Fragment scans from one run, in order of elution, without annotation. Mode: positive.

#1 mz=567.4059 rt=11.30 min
strong (>30%): 282.2810 313.1781 264.2687 310.3135 327.1993 283.2843 567.4063
medium (5-30%): 252.2660 161.1464 328.1949 263.2043 311.3197 197.1300 281.3021 328.3426 86.1086 284.2895 282.1295 299.3006 98.9227 314.1777 565.4518 236.2396 334.0320 329.1981 98.0527 144.8600 253.2686 107.0878 314.2398 106.0699 219.9926 270.2800 300.3097 203.1394 367.3505

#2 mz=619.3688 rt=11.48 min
strong (>30%): 619.3624 558.0243
medium (5-30%): 573.3582 554.3699 366.4442 226.9518 115.0728 477.9880 264.2711 282.2799 475.9836 540.0096 155.0629 265.7597 473.1342 311.2902 112.1258 276.0160 377.1802 437.7772 139.0718 455.9884 175.1398 393.9875 453.7711 439.2050 616.5866 355.1362 525.9413 340.2000 571.1287 267.2752 302.1554 415.9788 457.9857 574.3541

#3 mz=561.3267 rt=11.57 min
strong (>30%): 264.2691 559.5157 561.3227
medium (5-30%): 559.3884 282.2781 515.3184 252.2685 558.4949 264.3236 309.3283 503.8376 238.2139 265.2736 106.0723 352.2474 161.0535 457.3831 184.8928 421.0918 516.3181 262.2487 476.4578 397.2936 253.2851 503.2042 281.3027 323.0833 135.1156 455.4636 526.5173 417.4002 399.1858 461.4649
weak (<5%): 107.0881 385.1136 470.3293

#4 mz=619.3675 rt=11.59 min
strong (>30%): 619.3719 540.0105
medium (5-30%): 163.1092 264.2706 219.1771 455.9864 413.9711 477.9903 372.2364 107.0468 242.2466 585.5474 149.0896 99.0791 96.0184 415.9674 616.5783 327.9641 191.9678 593.2059 203.1284 368.1135 595.4206 617.8531 357.2528 392.4189 99.9974 558.0262 291.2237 289.9407 429.3715 471.4331 283.2596 559.5173 497.9823 576.9741

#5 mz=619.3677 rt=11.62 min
strong (>30%): 619.3680
medium (5-30%): 87.0429 283.2641 478.9693 540.0087 573.3710 219.1760 107.0470 262.2497 567.3553 339.3474 433.9854 165.1739 335.2476 515.3251 221.1210 395.9794 373.9609 322.2550 617.4539 264.2715 204.0817 338.3411 573.4316 469.3256 600.5156 233.1756 393.9764 313.1986 462.3537 475.9984 290.9359 617.5207 188.9969 449.4006

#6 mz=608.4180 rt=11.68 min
strong (>30%): 608.4206
medium (5-30%): 606.4138 606.5042 216.0999 191.0180 355.0867 130.1632 476.3124 335.2021 461.3814 87.0415 311.1598 605.3875 117.0965 447.2726 533.3420 308.2842
weak (<5%): 473.0770 173.1484 585.4487 208.9137 546.1713 234.1040 297.2886 338.9721 592.5452 269.3096 199.9978 282.2891 337.2943 407.4031 310.3112 354.2668 385.1194 390.0229 518.5130

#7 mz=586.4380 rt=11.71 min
strong (>30%): 474.3138 530.3768 418.2510
medium (5-30%): 531.3738 475.3142 586.4323 362.1875 532.3785 363.1868 87.0464 412.3987 431.9574 419.2492 161.0632 286.1502 420.2716 584.4647 246.9687 352.9595
weak (<5%): 417.3545 283.0819 226.9549 417.1921 420.8134 129.9913 418.3419 199.1418 324.2100 475.2382 513.4706 537.0914 250.0773 481.1412 251.2323 273.1767 294.3218

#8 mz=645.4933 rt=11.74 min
strong (>30%): 608.4173
medium (5-30%): 282.2760 643.4925 89.0570 642.5212 576.5565 298.2803 474.3081 365.1778 477.4023 242.2861 447.3235 481.1317 530.3765 264.2651 507.3576 177.0837 587.5531 375.2520 577.4849 589.2890 484.3900 601.9974 559.5391 608.8569 609.4207 602.3996 197.0934 306.8134 213.0108 520.3076 385.2330 475.3154 578.4979 643.5336
weak (<5%): 302.1516

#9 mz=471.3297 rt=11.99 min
strong (>30%): 471.3302
medium (5-30%): 468.4213 290.9831 391.3253 159.0993 427.3106 156.9204 273.8018 269.2489 469.3948 231.2549 359.2057 285.7342 251.0407 331.1761 127.0978 456.4609 288.9690 343.1330 427.2819

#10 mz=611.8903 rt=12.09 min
strong (>30%): 609.4153
medium (5-30%): 609.3383 609.4811 610.3455 145.0872 454.9051 117.0888 313.1783 378.9874 384.9665 547.5097 608.3315 351.9985 555.4736 569.3898 204.1362 282.2813 320.2072 359.2897 319.2084 328.2390 374.7195 376.9315 441.2219 453.1684 203.1235 486.3202 520.4426 327.2324 400.9961 526.0264 609.1702 88.0475 367.3106 511.3899 253.2067

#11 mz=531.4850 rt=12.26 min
strong (>30%): 531.4896
medium (5-30%): 138.0326 275.1245 529.3689 250.9640 296.1006 318.7835 421.0857 375.7871 397.0184 407.7966 471.3364 352.8130 311.3002 362.9662 465.3739 451.7950 269.2444 206.9989 505.4204 345.2224 462.0052 424.8141 485.3000 271.1723 350.9858 329.0654 526.6289
weak (<5%): 475.4408 217.0800

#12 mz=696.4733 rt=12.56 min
strong (>30%): 560.4991 561.4971
medium (5-30%): 560.5706 311.2893 562.5068 693.5654 87.0406 325.2753 567.3045 334.0164 467.1934 269.1300 538.5925 264.2713 539.5887 632.0374 693.4681 528.5826 638.5407 639.4552 577.5344 557.4476 661.6514 592.3997 292.1865 652.3781 170.0833 313.2002 437.1855 629.4962 251.0362 457.2997 416.2209 565.1334 413.0919 630.5857

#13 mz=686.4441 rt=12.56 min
strong (>30%): 560.4988 561.5016
medium (5-30%): 684.5538 562.5072 261.1644 262.7570 318.2227 200.1242 205.1069 495.9193 549.5022 321.2974 470.2360 533.3279 646.9922 683.4206 225.0446 489.0289 683.4622 577.9692 241.0712 554.9208 555.5906 559.8955 98.0957 412.2439 561.1567 646.4917 260.8400 359.0294 629.5162 477.2798 627.2290 130.1609 686.4536 299.1524

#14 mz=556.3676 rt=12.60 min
strong (>30%): 158.9656 209.1205 166.0939 554.6260 175.0657 157.1239 199.1356 216.9217 116.9932 199.0683 355.0678 554.5323 226.9512 513.3835 536.4865 221.1315 445.2567 87.0440 301.2845 537.1359 269.0095 553.4694 553.8538 301.2171 515.3175 366.4167 554.4294 554.5688 372.1618 491.0180 117.0577 554.2703 337.0934

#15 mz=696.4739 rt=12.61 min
strong (>30%): 560.4986
medium (5-30%): 561.4977 622.5481 634.4484 233.1802 445.2566 253.0749 197.1126 215.1044 200.1214 680.6277 131.0719 693.4728 560.9590 693.4345 248.2409 342.8808 539.5987 631.5330 332.2386 652.5203 694.4661 203.1302 560.6193 311.2894 629.5032 343.2747 365.1620 565.4827 553.3755 568.2234 623.5554 247.0241 562.0141 564.6609 592.3900

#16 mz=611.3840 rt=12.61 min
strong (>30%): 609.3398 355.0670 355.1164
medium (5-30%): 285.0097 357.0628 282.2822 216.9246 609.4134 356.0669 239.0938 514.5145 372.2806 177.0517 546.3753 301.0740 541.4427 203.1331 611.3817 353.2235 241.0990 205.1069 337.1006 416.0303 101.0232 221.0850 281.0445 526.0173 344.9821 565.6249 310.2766 371.1056 185.0648 356.7590 382.1446 468.7888 367.2922

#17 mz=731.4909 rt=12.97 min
strong (>30%): 686.4386 687.4449
medium (5-30%): 688.4449 685.4292 727.9702 689.4370 617.5134 551.3229 184.0702 120.9395 537.3992 727.4648 216.9262 685.8571 194.0858 319.2281
weak (<5%): 551.5936 677.2477 673.6005 87.0466 573.5258 665.8737 667.5381 687.5486 687.6132 668.6722 608.3972 529.6086 438.1893 249.1383 496.8422 603.5037 663.4291 686.3622 691.1722 588.5085

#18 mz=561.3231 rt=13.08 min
strong (>30%): 561.3218 559.3793
medium (5-30%): 559.5132 282.2781 549.6426 514.7496 90.9769 558.9277 317.3159 281.2881 295.1881 326.8839 183.0666 299.3049 310.3050 515.3121 232.1284 309.3288 469.3103 480.1989 262.2581 106.9724 113.1340 520.4252 233.0864 341.1974 516.3194 551.2843 556.1255 466.4681

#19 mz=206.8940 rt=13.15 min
strong (>30%): 150.0670
medium (5-30%): 148.0883 124.0946 148.1177 165.1122 123.0847 149.0676 151.0814 205.1418 107.0660 108.0672 125.0909 166.1201 149.1209 154.0597 131.0746

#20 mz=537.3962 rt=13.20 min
strong (>30%): 537.3925
medium (5-30%): 264.2672 206.8936 256.2678 302.8090 301.8135 162.0486 268.8440 158.9626 231.9230 153.0227 184.8356 284.3006 356.9405 494.9830 499.2791 379.7985 218.9214 535.3350 200.9496 359.8231 366.1058 199.0549 283.2619 311.3079 332.8343 343.1323 363.7894 243.9509 283.0384 282.2785 284.8539 517.3969 216.9224 252.2700 360.9778

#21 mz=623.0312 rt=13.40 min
strong (>30%): 540.0055 623.0320 455.9836
medium (5-30%): 475.9925 413.9675 558.0147 288.9916 444.2681 270.9860 288.9288 456.9988 487.7031 539.7059 596.6660 197.0042 289.9436 541.0084 202.8757 207.9984 115.9660 351.9600 404.7638 617.6389 244.8673 287.9484 433.4081 264.8690 370.9516 477.9977 497.9497 95.0893 472.5718 233.0653 329.9532 331.9531 267.1969

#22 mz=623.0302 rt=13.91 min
strong (>30%): 623.0342 540.0064 475.9979 558.0152
medium (5-30%): 477.9948 455.9898 393.9702 415.9689 331.9492 226.9696 457.9868 540.1080 413.9833 310.9965 484.7140 186.9630 344.2411 494.0232 191.9838 334.9333 351.9675 450.7610 456.9990 542.0037 308.8294 394.9540 478.3386 210.8781 182.9727 291.9426 309.9448 190.9771 437.9807 488.5510 504.8581 75.9171

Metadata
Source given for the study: Homo sapiens
MS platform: maXis
Preparation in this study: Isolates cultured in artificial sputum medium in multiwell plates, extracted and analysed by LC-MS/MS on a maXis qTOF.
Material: culture
Medium: artificial sputum medium
Project: CF Strains ASM Media
Tags: Cystic Fibrosis, isolates, pathogen
